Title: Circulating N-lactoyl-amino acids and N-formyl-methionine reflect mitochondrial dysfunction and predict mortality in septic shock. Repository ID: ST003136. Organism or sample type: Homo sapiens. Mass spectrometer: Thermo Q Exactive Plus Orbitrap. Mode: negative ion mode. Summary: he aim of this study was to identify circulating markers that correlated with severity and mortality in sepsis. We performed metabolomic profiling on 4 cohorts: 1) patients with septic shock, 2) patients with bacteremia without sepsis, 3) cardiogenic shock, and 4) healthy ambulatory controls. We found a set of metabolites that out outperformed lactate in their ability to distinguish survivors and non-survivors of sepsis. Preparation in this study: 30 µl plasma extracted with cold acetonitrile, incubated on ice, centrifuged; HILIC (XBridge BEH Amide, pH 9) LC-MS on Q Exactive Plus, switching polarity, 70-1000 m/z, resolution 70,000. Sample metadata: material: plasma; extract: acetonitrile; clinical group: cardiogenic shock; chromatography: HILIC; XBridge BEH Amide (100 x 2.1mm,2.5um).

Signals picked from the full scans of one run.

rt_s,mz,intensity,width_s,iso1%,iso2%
291,278.981,8.3e4,11,-,-
291,344.655,7.0e4,5,-,-
291,365.090,4.5e4,9,-,-
291,162.049,3.3e4,23,-,-
291,201.026,2.9e4,14,-,-
292,291.109,4.6e5,6,-,-
292,307.047,2.6e5,6,-,-
292,198.075,2.4e5,7,-,-
292,104.036,1.7e5,7,-,-
292,117.069,1.6e5,6,-,-
292,210.038,1.4e5,14,-,-
292,124.054,1.2e5,4,-,-
292,346.966,1.2e5,6,-,-
292,136.892,9.8e4,17,-,-
292,80.965,9.1e4,7,-,-
292,285.095,8.4e4,9,-,-
292,293.043,7.1e4,6,-,-
292,147.043,6.7e4,7,-,-
292,200.986,6.1e4,15,-,-
292,213.008,4.9e4,8,-,-
292,136.991,3.1e4,29,-,-
294,464.194,5.9e5,5,25,-
294,227.961,4.7e5,5,-,-
294,98.025,4.5e5,18,-,-
294,257.078,4.4e5,5,-,-
294,326.109,4.0e5,8,12,-
294,418.001,4.0e5,6,-,-
294,275.032,4.0e5,7,-,-
294,338.109,3.9e5,11,15,-
294,191.108,3.7e5,9,-,-
294,543.016,3.1e5,6,-,-
294,129.032,1.9e5,7,-,-
294,564.997,1.7e5,6,-,-
294,345.097,1.6e5,6,-,-
294,334.095,1.3e5,6,-,-
294,396.019,1.2e5,5,-,-
294,84.046,1.1e5,6,-,-
294,150.017,1.1e5,8,-,-
294,310.103,1.0e5,15,-,-
294,422.029,9.6e4,6,-,-
294,356.121,7.4e4,9,-,-
294,310.009,6.3e4,6,-,-
294,189.040,5.9e4,9,-,-
294,343.995,5.9e4,17,-,-
294,176.002,5.5e4,5,-,-
295,281.067,6.7e5,8,5,-
295,124.003,5.8e5,6,-,-
295,521.033,5.4e5,6,-,-
295,499.052,5.2e5,5,-,-
295,944.887,3.5e5,7,25,-
295,310.115,3.1e5,6,-,-
295,286.978,2.8e5,7,-,-
295,174.077,2.1e5,7,-,-
295,397.116,1.8e5,15,19,-
295,306.086,1.4e5,6,-,-
295,235.098,1.3e5,8,-,-
295,369.121,1.1e5,14,-,-
295,297.973,9.2e4,6,-,-
295,433.974,7.4e4,6,-,-
295,302.001,7.2e4,6,-,-
295,419.997,4.9e4,5,-,-
295,288.975,3.6e4,5,-,-
295,135.895,3.4e4,6,-,-
296,223.098,4.1e5,7,13,-
296,179.108,2.9e5,7,-,-
296,185.057,2.7e5,5,-,-
296,336.658,2.3e5,6,-,-
296,164.000,2.0e5,8,-,-
296,357.111,1.7e5,6,-,-
296,353.007,1.3e5,7,-,-
296,364.092,7.8e4,8,-,-
296,629.354,6.3e4,5,-,-
296,396.119,6.1e4,14,-,-
296,229.083,4.8e4,5,-,-
296,455.119,3.4e4,5,-,-
297,334.081,5.8e5,8,12,-
297,452.138,2.5e5,5,-,-
297,181.966,1.7e5,12,-,-
297,208.985,1.1e5,9,-,-
297,672.306,7.3e4,8,38,-
297,183.963,7.0e4,7,-,-
297,207.990,5.7e4,7,-,-
297,246.003,5.2e4,7,-,-
297,221.984,5.1e4,9,-,-
297,84.029,4.9e4,48,-,-
298,102.056,6.7e5,6,-,-
298,293.069,3.8e5,5,-,-
298,349.125,3.1e5,11,-,-
298,158.119,2.3e5,6,-,-
298,298.160,1.2e5,12,-,-
298,409.126,9.5e4,5,-,-
298,158.989,4.0e4,21,-,-
298,98.949,3.7e4,18,-,-
300,261.028,4.6e5,7,-,-
300,230.114,2.5e5,5,-,-
300,193.018,2.3e5,15,-,-
300,299.089,1.8e5,5,-,-
300,202.108,1.6e5,5,-,-
300,292.072,9.9e4,5,-,-
300,344.133,8.4e4,8,-,-
301,103.004,7.7e5,57,-,-
301,160.061,7.5e5,7,-,-
301,360.097,7.3e5,8,-,-
301,206.010,6.8e5,14,-,-
301,245.043,5.9e5,7,-,-
301,142.051,4.4e5,7,-,-
301,128.072,3.5e5,6,-,-
301,213.113,2.8e5,6,-,-
301,225.077,2.2e5,8,-,-
301,247.040,1.9e5,7,-,-
301,116.972,1.8e5,6,-,-
301,288.014,1.8e5,9,-,-
301,245.139,1.7e5,8,-,-
301,209.067,1.7e5,10,-,-
301,340.125,1.6e5,12,-,-
301,332.129,1.4e5,8,-,-
301,442.193,1.0e5,5,-,-
301,370.017,6.8e4,6,-,-
302,248.072,7.1e5,22,-,-
302,291.103,6.8e5,8,-,-
302,210.088,5.3e5,6,-,-
302,366.117,4.0e5,6,-,-
302,231.098,2.7e5,6,-,-
302,355.145,1.9e5,8,-,-
302,283.068,1.8e5,5,-,-
302,309.088,1.8e5,8,-,-
302,328.984,1.2e5,8,-,-
302,259.119,1.1e5,5,-,-
302,192.088,9.3e4,10,-,-
302,172.098,7.4e4,9,-,-
303,125.007,7.0e5,8,-,-
303,175.072,5.7e5,5,-,-
303,299.136,5.2e5,6,-,-
303,173.093,4.1e5,8,-,-
303,243.124,3.9e5,6,-,-
303,125.004,3.8e5,7,-,-
303,73.019,2.9e5,7,-,-
303,241.108,2.8e5,5,-,-
303,203.067,2.5e5,6,-,-
303,132.066,2.3e5,5,-,-
303,353.157,2.0e5,5,-,-
303,371.126,1.8e5,16,-,-
303,292.140,1.7e5,14,-,-
303,312.086,1.6e5,6,-,-
303,181.009,1.4e5,26,-,-
303,236.060,1.4e5,10,-,-
303,302.155,1.1e5,6,-,-
303,81.953,9.3e4,9,-,-
303,195.066,9.1e4,6,-,-
303,106.981,9.1e4,7,-,-
303,157.062,9.0e4,5,-,-
303,176.056,7.4e4,12,-,-
304,201.113,8.3e5,6,-,-
304,370.181,7.0e5,9,-,-
304,185.067,5.6e5,6,-,-
304,185.057,4.9e5,5,-,-
304,335.649,4.8e5,9,40,-
304,217.048,4.4e5,7,-,-
304,219.046,2.7e5,9,-,-
304,313.115,2.5e5,9,-,-
304,84.009,2.2e5,12,-,-
304,296.135,2.1e5,7,-,-
304,270.092,2.0e5,10,-,-
304,394.135,2.0e5,9,-,-
304,293.176,1.5e5,26,-,-
304,217.019,1.2e5,12,-,-
304,100.004,8.4e4,56,-,-
304,80.965,7.5e4,9,-,-
305,401.697,6.7e5,6,56,-
305,259.013,6.2e5,6,-,-
305,269.088,5.9e5,12,-,-
305,404.708,5.6e5,6,46,-
305,311.666,5.3e5,6,32,-
305,175.025,5.2e5,23,-,-
305,124.011,4.6e5,8,-,-
305,494.739,4.4e5,5,-,-
305,275.108,4.2e5,10,-,-
305,135.048,3.2e5,8,-,-
305,160.025,3.0e5,8,-,-
305,543.280,2.8e5,5,-,-
305,491.729,2.4e5,7,-,-
305,118.045,2.1e5,12,-,-
305,264.072,1.6e5,12,-,-
305,71.016,1.6e5,8,-,-
305,86.025,1.5e5,70,-,-
305,243.135,1.3e5,13,-,-
305,179.071,1.3e5,14,-,-
305,185.092,9.1e4,12,-,-
306,179.063,5.6e5,12,-,-
306,145.062,4.7e5,9,-,-
306,185.083,4.2e5,13,-,-
306,312.094,4.0e5,8,-,-
306,237.091,3.9e5,13,-,-
306,249.061,3.7e5,6,-,-
306,407.096,3.2e5,14,-,-
306,318.113,2.6e5,8,-,-
306,401.075,2.4e5,13,-,-
306,225.054,2.3e5,8,-,-
306,271.067,2.3e5,16,-,-
306,213.985,2.1e5,5,-,-
306,201.038,2.0e5,14,-,-
306,246.981,1.7e5,9,-,-
306,215.047,1.7e5,7,-,-
306,331.145,1.4e5,6,-,-
306,413.116,1.4e5,14,-,-
306,205.052,1.3e5,15,-,-
306,200.986,1.2e5,7,-,-
306,307.084,1.1e5,7,-,-
306,127.051,9.7e4,9,-,-
306,194.997,8.1e4,8,-,-
308,216.099,7.8e5,5,-,-
308,348.143,7.1e5,6,-,-
308,270.062,5.1e5,5,-,-
308,92.032,3.4e5,8,-,-
308,505.146,3.0e5,10,-,-
308,129.019,2.9e5,17,-,-
308,559.209,2.6e5,21,-,-
308,163.025,2.0e5,26,-,-
308,327.100,1.9e5,16,-,-
308,389.085,1.3e5,13,-,-
308,178.072,9.1e4,20,-,-
308,225.088,9.1e4,16,-,-
308,254.060,8.9e4,13,-,-
309,135.024,7.2e5,5,-,-
309,171.066,7.1e5,6,-,-
309,112.017,4.6e5,12,-,-
309,156.027,4.1e5,15,-,-
309,261.059,3.3e5,15,-,-
309,135.082,3.1e5,8,-,-
309,383.165,2.9e5,5,-,-
309,162.059,2.8e5,5,-,-
309,104.062,2.8e5,10,-,-
309,120.045,2.7e5,10,-,-
309,399.127,2.1e5,6,-,-
309,147.030,2.1e5,12,-,-
309,127.076,1.6e5,6,-,-
309,92.064,1.6e5,6,-,-
309,316.124,1.5e5,9,-,-
309,158.046,1.4e5,13,-,-
309,283.103,1.3e5,8,-,-
309,249.068,1.1e5,12,-,-
309,552.192,9.7e4,20,-,-
310,122.045,8.1e5,12,-,-
310,378.150,7.1e5,19,-,-
310,76.040,6.8e5,10,-,-
310,364.137,6.0e5,13,-,-
310,115.040,5.8e5,13,-,-
310,153.017,5.7e5,15,-,-
310,411.130,4.7e5,5,-,-
310,159.077,4.7e5,6,-,-
310,120.057,4.6e5,10,-,-
310,272.098,4.6e5,12,-,-
310,231.082,4.5e5,12,-,-
310,377.145,4.4e5,6,-,-
310,316.117,4.4e5,3,-,-
310,107.035,3.8e5,12,-,-
310,77.016,3.8e5,13,-,-
310,94.039,3.7e5,13,-,-
310,127.001,3.6e5,16,-,-
310,344.654,3.5e5,9,-,-
310,110.045,3.2e5,10,-,-
310,86.052,3.0e5,8,-,-
310,81.035,2.5e5,12,-,-
310,153.059,2.3e5,12,-,-
310,169.070,2.3e5,12,-,-
310,329.109,2.2e5,9,-,-
310,121.033,1.9e5,12,-,-
310,99.028,1.8e5,8,-,-
310,125.053,1.8e5,13,-,-
310,135.012,1.8e5,6,-,-
310,151.059,1.6e5,9,-,-
310,91.059,1.6e5,12,-,-
310,116.026,1.3e5,13,-,-
310,381.150,1.2e5,22,-,-
310,126.020,1.2e5,12,-,-
310,110.025,1.1e5,17,-,-
311,431.161,7.6e5,5,-,-
311,117.019,7.1e5,11,-,-
311,97.030,6.9e5,13,-,-
311,102.046,5.7e5,12,-,-
311,225.061,5.7e5,12,-,-
311,99.045,4.9e5,12,-,-
311,370.156,4.6e5,10,-,-
311,117.033,4.3e5,12,-,-
311,434.021,3.5e5,3,-,-
311,278.118,3.3e5,12,-,-
311,227.079,3.1e5,12,-,-
311,152.056,3.1e5,10,-,-
311,267.079,2.9e5,14,-,-
311,321.080,2.8e5,17,-,-
311,183.061,2.7e5,8,-,-
311,121.039,2.4e5,10,-,-
311,171.041,2.2e5,3,-,-
311,277.087,1.9e5,13,-,-
311,114.992,1.7e5,13,-,-
311,76.028,1.7e5,12,-,-
311,210.071,1.6e5,8,-,-
311,303.112,1.5e5,10,-,-
311,126.028,1.4e5,15,-,-
311,289.123,1.2e5,9,-,-
311,215.138,1.1e5,7,-,-
311,320.110,1.1e5,11,-,-
311,86.001,9.5e4,7,-,-
311,111.009,8.7e4,14,-,-
311,139.043,8.5e4,9,-,-
311,156.012,7.3e4,18,-,-
312,215.067,5.9e5,5,-,-
312,243.124,5.6e5,5,-,-
312,181.029,4.2e5,5,-,-
312,553.189,4.1e5,19,-,-
312,282.119,3.9e5,6,-,-
312,310.658,3.1e5,4,-,-
312,288.140,2.9e5,4,-,-
312,215.044,2.8e5,12,-,-
312,112.986,2.8e5,14,-,-
312,262.123,2.1e5,4,-,-
312,128.005,2.0e5,16,-,-
312,91.004,1.7e5,15,-,-
312,204.051,1.6e5,9,-,-
312,159.030,1.3e5,20,-,-
312,226.083,1.1e5,11,-,-
312,115.002,1.1e5,17,-,-
312,174.037,1.1e5,11,-,-
312,235.020,9.6e4,16,-,-
313,253.056,7.1e5,15,-,-
313,256.991,6.8e5,4,-,-
313,259.076,5.2e5,16,-,-
313,130.051,2.2e5,7,-,-
313,162.041,1.9e5,11,-,-
313,186.077,1.5e5,16,-,-
313,146.082,1.3e5,17,-,-
313,141.092,1.2e5,7,-,-
313,193.072,1.0e5,8,-,-
313,159.066,9.9e4,8,-,-
313,293.034,6.9e4,5,-,-
315,223.020,6.7e5,11,-,-
315,135.034,6.6e5,12,-,-
315,142.020,5.2e5,45,-,-
315,319.067,3.1e5,5,-,-
315,547.168,2.1e5,16,-,-
315,246.981,2.0e5,7,-,-
315,176.056,1.2e5,6,-,-
315,166.984,1.0e5,17,-,-
315,192.088,9.0e4,8,-,-
316,203.104,1.6e5,6,-,-
316,125.036,1.2e5,4,-,-
317,284.145,5.2e5,5,-,-
317,187.097,4.9e5,6,-,-
317,245.043,4.5e5,6,-,-
317,275.054,3.5e5,8,-,-
317,267.110,2.7e5,5,-,-
317,172.025,2.4e5,5,-,-
317,207.051,1.8e5,16,-,-
317,117.929,1.6e5,20,-,-
317,277.051,1.6e5,6,-,-
317,158.082,1.2e5,6,-,-
317,260.044,9.4e4,5,-,-
317,90.010,8.8e4,17,-,-
317,565.229,7.9e4,6,-,-
317,199.170,7.4e4,13,-,-
317,171.103,7.0e4,8,-,-
317,112.999,6.7e4,8,-,-
317,141.031,6.2e4,8,-,-
317,157.087,5.3e4,8,-,-
318,183.016,7.6e5,5,-,-
318,347.084,7.2e5,5,-,-
318,271.006,6.6e5,5,-,-
318,329.099,6.2e5,5,-,-
318,165.005,5.8e5,5,-,-
318,189.003,5.3e5,5,-,-
318,353.105,4.1e5,5,-,-
318,353.009,3.9e5,5,-,-
318,424.198,3.8e5,7,-,-
318,96.021,3.5e5,5,-,-
318,322.083,2.6e5,6,-,-
318,331.027,2.3e5,5,-,-
318,183.029,2.2e5,5,-,-
318,328.103,1.7e5,6,-,-
318,264.035,1.2e5,6,-,-
318,278.981,1.2e5,6,-,-
318,209.067,9.6e4,7,-,-
318,310.999,9.1e4,5,-,-
318,243.146,7.2e4,6,-,-
318,285.001,7.1e4,7,-,-
318,337.095,6.2e4,6,-,-
318,122.024,5.5e4,5,-,-
318,195.051,5.1e4,7,-,-
319,305.023,2.9e5,10,-,-
319,116.972,2.3e5,8,-,-
319,415.183,1.9e5,5,-,-
319,211.028,1.5e5,8,-,-
319,293.114,1.4e5,4,-,-
319,283.030,1.2e5,6,-,-
319,118.969,9.6e4,7,-,-
319,386.060,9.3e4,6,-,-
319,172.958,7.9e4,6,-,-
319,211.082,7.6e4,5,-,-
319,289.050,7.3e4,6,-,-
319,106.041,6.8e4,12,-,-
319,113.036,6.3e4,17,-,-
